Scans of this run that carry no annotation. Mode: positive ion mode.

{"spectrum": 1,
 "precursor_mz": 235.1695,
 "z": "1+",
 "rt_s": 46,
 "peakList": [[84.9607, 205], [88.0223, 67], [90.9773, 51], [169.9352, 77], [172.9545, 140], [177.0546, 326], [179.1071, 250], [180.1123, 44], [183.9150, 165], [195.9717, 37], [201.9246, 131], [203.9415, 155], [212.9491, 70], [213.9228, 698], [230.9604, 64], [231.9365, 72], [235.1693, 999]]}

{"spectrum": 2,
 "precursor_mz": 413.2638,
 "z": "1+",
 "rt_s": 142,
 "peakList": [[89.0605, 72], [109.8834, 31], [112.9211, 35], [218.1155, 999], [219.1219, 190], [258.1102, 35], [301.1432, 76], [316.0044, 38], [366.2954, 36], [387.0052, 39]]}

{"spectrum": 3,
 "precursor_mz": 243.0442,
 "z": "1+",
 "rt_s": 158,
 "peakList": [[105.0342, 58], [192.9137, 32], [197.0121, 999], [198.0164, 32], [211.0697, 32], [215.0226, 351], [220.0321, 41], [220.9092, 50], [220.9932, 57]]}

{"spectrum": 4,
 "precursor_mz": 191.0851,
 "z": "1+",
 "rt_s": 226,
 "peakList": [[77.0906, 36], [86.9936, 36], [100.0251, 47], [105.0711, 204], [105.9642, 686], [107.0865, 38], [107.9598, 307], [110.0096, 61], [116.9662, 410], [128.0193, 718], [133.0648, 801], [139.9821, 548], [146.0316, 82], [149.9545, 159], [151.9512, 77], [165.0635, 854], [167.9646, 148], [167.9795, 902], [168.0273, 51], [168.9797, 76], [191.0884, 999]]}

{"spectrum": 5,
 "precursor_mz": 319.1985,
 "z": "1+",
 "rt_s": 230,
 "peakList": [[80.9487, 77], [82.9461, 64], [202.1092, 67], [205.8288, 51], [228.9179, 54], [246.2461, 79], [256.9120, 57], [257.1097, 102], [275.1207, 63], [319.1985, 999]]}

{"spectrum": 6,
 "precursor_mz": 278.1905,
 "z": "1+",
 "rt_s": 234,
 "peakList": [[80.9490, 305], [84.0819, 166], [90.9774, 53], [91.0555, 730], [92.0588, 80], [105.0714, 583], [117.0716, 608], [118.0745, 38], [129.0712, 34], [149.0255, 90], [155.0879, 189], [178.0803, 35], [179.0885, 101], [191.0891, 349], [192.0931, 70], [193.1027, 35], [205.1048, 167], [218.1137, 142], [233.1111, 69], [233.1368, 999], [234.1405, 238], [257.1107, 100]]}

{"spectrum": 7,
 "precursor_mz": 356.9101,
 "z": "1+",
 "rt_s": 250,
 "peakList": [[90.9767, 999], [124.0878, 45], [135.8860, 33], [204.9358, 44], [220.9347, 732], [253.0830, 43], [288.9213, 286]]}

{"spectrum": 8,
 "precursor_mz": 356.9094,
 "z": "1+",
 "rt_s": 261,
 "peakList": [[90.9767, 999], [124.0882, 55], [148.1364, 40], [220.9346, 774], [288.8979, 38], [288.9216, 265], [296.9894, 42]]}

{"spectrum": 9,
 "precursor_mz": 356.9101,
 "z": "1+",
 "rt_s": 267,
 "peakList": [[90.9767, 999], [184.0587, 38], [220.9349, 850], [221.9441, 34], [288.9272, 212]]}

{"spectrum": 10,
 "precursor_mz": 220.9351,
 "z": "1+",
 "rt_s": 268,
 "peakList": [[84.9604, 20], [90.9767, 999], [91.0551, 85], [111.9692, 27], [119.0492, 307], [135.0456, 94], [163.0411, 215], [163.0648, 29], [163.0778, 115], [176.9826, 34], [178.1251, 289]]}

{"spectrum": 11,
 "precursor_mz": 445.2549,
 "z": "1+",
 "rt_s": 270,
 "peakList": [[105.0700, 382], [106.0734, 24], [119.0863, 30], [133.0649, 211], [143.0868, 44], [161.1346, 54], [171.1183, 27], [188.1434, 999], [189.1496, 148], [206.1559, 29], [368.2130, 32]]}

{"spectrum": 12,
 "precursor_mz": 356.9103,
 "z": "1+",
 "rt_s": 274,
 "peakList": [[80.9486, 64], [90.9766, 999], [220.9343, 708], [288.9220, 284]]}

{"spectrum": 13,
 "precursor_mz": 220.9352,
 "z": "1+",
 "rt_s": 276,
 "peakList": [[84.9604, 24], [90.9768, 999], [91.0553, 107], [111.9701, 23], [119.0494, 355], [129.9797, 23], [135.0455, 77], [153.9819, 27], [157.9756, 24], [163.0415, 240], [163.0777, 90], [178.1227, 301], [180.0668, 33]]}

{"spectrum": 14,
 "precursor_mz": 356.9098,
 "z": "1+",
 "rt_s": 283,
 "peakList": [[82.9457, 48], [90.9767, 999], [156.8553, 35], [220.9348, 888], [288.9212, 362]]}

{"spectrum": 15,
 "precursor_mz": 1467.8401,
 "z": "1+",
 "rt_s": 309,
 "peakList": [[83.0864, 23], [84.0450, 31], [95.8989, 21], [97.1019, 21], [126.0566, 99], [138.0567, 131], [168.0660, 25], [186.0780, 37], [199.9894, 22], [204.0899, 123], [261.0402, 28], [264.2717, 44], [282.2792, 171], [283.2833, 26], [294.8890, 22], [300.2947, 133], [648.6415, 21], [649.8432, 27], [666.6393, 999], [667.6433, 404], [936.8936, 24]]}

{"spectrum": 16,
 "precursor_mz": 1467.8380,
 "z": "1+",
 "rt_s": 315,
 "peakList": [[126.0555, 99], [138.0551, 155], [168.0670, 27], [186.0789, 31], [204.0868, 97], [252.2715, 20], [264.2727, 58], [265.2545, 20], [282.2788, 200], [300.2889, 146], [648.6389, 62], [666.6401, 999], [667.6440, 459], [668.6570, 22]]}

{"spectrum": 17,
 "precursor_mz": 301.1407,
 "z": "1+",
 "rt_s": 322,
 "peakList": [[81.0702, 81], [88.0762, 121], [90.9774, 153], [95.0865, 115], [106.0875, 80], [162.9086, 83], [169.0877, 96], [170.0914, 119], [261.1884, 97], [279.7267, 67], [289.3346, 72], [301.1411, 999]]}

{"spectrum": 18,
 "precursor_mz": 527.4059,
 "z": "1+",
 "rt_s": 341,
 "peakList": [[89.0606, 326], [113.0724, 60], [133.0873, 201], [133.9035, 56], [138.0565, 81], [184.0635, 357], [190.9049, 102], [236.1308, 138], [238.1078, 999], [239.1146, 269], [240.1268, 261], [254.1420, 266], [268.1218, 105], [269.8704, 71], [279.0322, 76], [296.1895, 261], [308.8977, 65], [310.2047, 82], [314.1992, 100], [370.2614, 85], [487.2887, 103], [487.7486, 70]]}

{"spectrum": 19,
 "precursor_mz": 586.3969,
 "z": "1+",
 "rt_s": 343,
 "peakList": [[93.0706, 30], [121.1023, 32], [171.0670, 26], [175.1136, 34], [182.0834, 29], [189.1305, 30], [217.1226, 116], [235.1329, 700], [236.1366, 144], [245.1203, 32], [263.1275, 541], [264.1308, 103], [280.1594, 76], [281.1377, 999], [282.1411, 180], [299.1472, 137], [300.1549, 27], [337.2006, 282], [338.2094, 56], [421.2561, 127], [422.2663, 66], [586.4011, 79]]}

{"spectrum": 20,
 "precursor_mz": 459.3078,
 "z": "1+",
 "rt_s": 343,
 "peakList": [[107.0864, 6], [119.0857, 217], [120.0902, 17], [135.0806, 47], [241.1823, 6], [271.1950, 19], [459.3081, 999]]}

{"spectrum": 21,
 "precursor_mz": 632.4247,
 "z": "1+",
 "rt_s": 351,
 "peakList": [[107.0868, 43], [165.0934, 42], [193.0862, 126], [211.0968, 999], [212.1000, 163], [248.1283, 73], [266.1390, 84], [271.1181, 102], [293.1719, 83]]}

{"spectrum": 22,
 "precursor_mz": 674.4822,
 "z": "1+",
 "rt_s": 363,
 "peakList": [[80.0553, 67], [87.0451, 66], [102.0688, 87], [117.0911, 162], [124.0823, 88], [133.0877, 58], [146.0939, 75], [165.0932, 60], [175.0756, 78], [175.1354, 62], [190.1231, 60], [193.0892, 294], [195.1048, 66], [211.0968, 92], [221.0812, 301], [233.1784, 65], [239.0915, 999], [240.0949, 123], [257.1020, 606], [258.1098, 78], [313.1634, 238], [447.3557, 55]]}

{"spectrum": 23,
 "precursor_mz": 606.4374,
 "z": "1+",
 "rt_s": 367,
 "peakList": [[149.0963, 124], [189.1274, 237], [190.1225, 187], [216.1415, 87], [217.1227, 517], [218.1289, 97], [233.1283, 127], [235.1329, 252], [258.1487, 850], [259.1527, 187], [276.1590, 999], [277.1630, 197], [304.1591, 90], [322.1649, 476], [323.1742, 100], [335.2757, 91], [336.1809, 386], [337.1884, 75], [364.1753, 150], [434.2906, 570], [435.2938, 174], [606.4353, 356]]}

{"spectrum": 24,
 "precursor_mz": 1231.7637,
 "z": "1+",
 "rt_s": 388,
 "peakList": [[203.1455, 64], [219.1747, 999], [220.1818, 149], [259.1725, 81], [260.1772, 150], [301.1782, 238], [369.2045, 260], [413.2355, 82], [427.2558, 133], [631.4055, 65], [703.4337, 151], [719.4280, 46], [937.5629, 124], [954.5578, 46], [994.6136, 69], [1119.4543, 45], [1157.7115, 187], [1158.7147, 75], [1198.7693, 440], [1199.7607, 395], [1200.7775, 54], [1231.7572, 239]]}

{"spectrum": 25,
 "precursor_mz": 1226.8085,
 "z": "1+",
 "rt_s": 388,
 "peakList": [[203.1067, 126], [217.1588, 21], [219.1024, 24], [219.1745, 77], [259.1435, 48], [259.1692, 999], [260.1724, 164]]}

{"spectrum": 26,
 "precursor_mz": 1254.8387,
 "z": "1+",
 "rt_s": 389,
 "peakList": [[203.1099, 141], [219.1055, 123], [219.1787, 278], [259.1692, 999], [260.1757, 114], [481.3882, 73], [504.5752, 74], [552.3754, 78], [600.9969, 78]]}

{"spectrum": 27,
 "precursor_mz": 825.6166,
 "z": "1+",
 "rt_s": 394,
 "peakList": [[80.0554, 85], [87.0452, 85], [89.0606, 84], [102.0677, 118], [115.0765, 61], [117.0911, 117], [124.0822, 80], [168.1091, 72], [190.1231, 69], [242.1582, 208], [243.1409, 79], [260.1647, 207], [270.1488, 178], [271.1562, 58], [288.1589, 348], [298.1479, 64], [306.1696, 311], [316.1599, 197], [334.1648, 748], [335.1682, 182], [352.1756, 999], [353.1791, 162]]}

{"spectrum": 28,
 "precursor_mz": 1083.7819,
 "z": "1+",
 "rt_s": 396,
 "peakList": [[263.2003, 27], [313.1468, 39], [313.1803, 978], [314.1833, 165], [553.3099, 41], [553.3895, 999], [554.3945, 334], [555.4020, 24]]}

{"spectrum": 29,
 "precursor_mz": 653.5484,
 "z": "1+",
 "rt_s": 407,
 "peakList": [[102.0688, 37], [107.0505, 88], [117.0926, 26], [121.0666, 27], [124.0822, 27], [150.0917, 46], [163.1118, 131], [165.1275, 87], [168.1056, 48], [190.1225, 237], [191.1287, 32], [192.1383, 402], [193.1416, 58], [218.1213, 92], [236.1283, 168], [238.1476, 32], [264.0834, 36], [264.1229, 999], [265.1265, 202], [282.1331, 899], [283.1366, 178], [447.3475, 50]]}

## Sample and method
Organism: Zea mays with Bacillus subtilis
MS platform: Q-Exactive
Preparation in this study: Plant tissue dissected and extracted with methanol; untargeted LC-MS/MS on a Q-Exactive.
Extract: methanol
Material: corn plant tissue
Treatment: Bacillus subtilis inoculation
Title: Corn-Bacillus Interaction V
MassIVE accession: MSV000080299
